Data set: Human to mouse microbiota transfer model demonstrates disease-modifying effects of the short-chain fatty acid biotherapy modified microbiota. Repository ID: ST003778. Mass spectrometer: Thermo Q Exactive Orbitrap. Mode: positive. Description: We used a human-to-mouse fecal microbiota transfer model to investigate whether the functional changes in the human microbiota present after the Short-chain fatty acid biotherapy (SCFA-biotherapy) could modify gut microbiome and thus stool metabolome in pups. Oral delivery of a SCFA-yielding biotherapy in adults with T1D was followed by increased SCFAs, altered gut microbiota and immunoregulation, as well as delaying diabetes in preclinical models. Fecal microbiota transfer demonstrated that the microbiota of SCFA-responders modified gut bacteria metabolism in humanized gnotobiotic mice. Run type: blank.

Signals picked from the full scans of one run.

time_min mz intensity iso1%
15.13 96.9575 4.9e5 -
15.26 255.1344 1.5e6 -
15.27 139.0555 1.8e6 -
15.35 184.9206 5.2e5 -
15.37 130.1594 2.4e6 10
15.38 267.1133 1.2e6 -
15.40 139.0686 2.8e6 -
15.40 122.0814 1.6e6 5
15.41 177.0247 5.4e5 -
15.46 218.8961 5.7e5 -
15.51 144.9278 2.7e6 -
15.54 266.8660 4.4e5 -
15.69 94.9298 1.2e6 -
15.69 200.8946 6.0e5 -
15.79 199.1197 7.2e5 -
15.80 282.8402 5.4e5 -
15.98 110.0572 1.5e6 -
16.05 288.0937 7.3e6 -
16.09 290.0887 5.8e5 -
16.12 289.0959 9.4e5 -
16.13 492.2514 4.2e5 -
16.21 188.1764 9.4e5 -
16.23 246.6293 5.4e5 -
16.27 326.0497 7.4e5 -
16.33 320.0922 4.9e5 -
16.36 491.2479 1.6e6 -
16.43 249.0459 5.3e5 -
16.55 246.1276 2.0e6 -
16.55 216.8684 1.4e6 -
16.58 194.8776 1.5e6 -
16.58 376.7888 6.9e5 -
16.60 112.9314 7.7e5 -
16.60 251.0550 5.8e5 -
16.60 198.9235 5.7e5 -
16.60 247.1420 5.4e5 -
16.61 160.9018 8.0e6 2
16.61 491.3006 7.7e5 -
16.67 359.2380 2.0e6 -
16.67 232.8423 1.3e6 -
16.67 243.9813 8.2e5 -
16.69 138.9198 8.9e5 -
16.72 250.0515 7.4e6 -
16.72 276.8322 1.2e6 -
16.72 252.0484 7.9e5 -
16.72 360.8150 4.8e5 -
16.74 94.9298 9.9e6 -
16.75 338.8327 6.5e5 -
16.75 260.8581 4.6e5 -
16.77 176.8759 1.8e7 1
16.77 96.9279 1.6e6 -
16.77 314.7880 9.4e5 -
16.78 298.8139 1.1e6 -
16.81 359.7397 9.7e5 -
16.83 250.8439 7.5e5 -
16.83 411.1897 5.4e5 -
16.84 162.9000 1.2e6 -
16.84 717.4680 4.8e5 -
16.94 153.9582 5.3e5 -
17.18 102.1279 6.7e5 -
17.40 177.1028 6.1e5 -
17.47 234.8696 5.0e5 -
17.56 160.0762 1.4e6 -
17.63 178.9036 6.6e5 -
17.75 218.8961 6.7e5 -
17.90 97.9915 2.9e6 -
17.93 285.2416 4.5e5 -
17.94 96.9575 4.7e5 -
18.01 284.8675 4.3e5 -
18.10 128.9538 2.4e6 -
18.10 268.8936 5.9e5 -
18.15 116.0821 5.5e6 -
18.20 96.9575 5.1e5 -
18.75 262.8884 5.8e5 -
18.79 142.9389 1.1e6 -
18.79 164.9210 9.9e5 -
18.80 106.0865 1.3e6 5
18.83 218.9752 6.2e5 -
19.03 204.9137 4.3e5 -
19.82 254.1867 4.5e5 21
19.82 157.1704 4.5e5 -
19.90 268.8938 6.1e5 -
20.11 89.0711 6.0e5 -
20.28 162.9295 1.2e6 -
20.28 202.9223 9.9e5 -
20.52 271.0930 7.0e5 -
20.57 89.0711 6.9e5 -
20.67 97.9915 4.3e6 -
20.67 137.9842 5.9e5 -
20.89 89.0711 6.5e5 -
20.94 146.1655 1.2e6 10
21.31 164.0673 6.2e5 -
21.32 123.0406 3.2e6 -
21.32 166.0901 1.1e6 6
21.32 89.0711 6.6e5 -
21.32 180.0875 5.6e5 -
21.34 287.2446 6.0e5 -
21.45 97.9915 4.6e6 -
21.69 89.0711 5.2e5 -
21.77 139.0182 3.6e6 -
21.81 125.0382 4.9e5 -
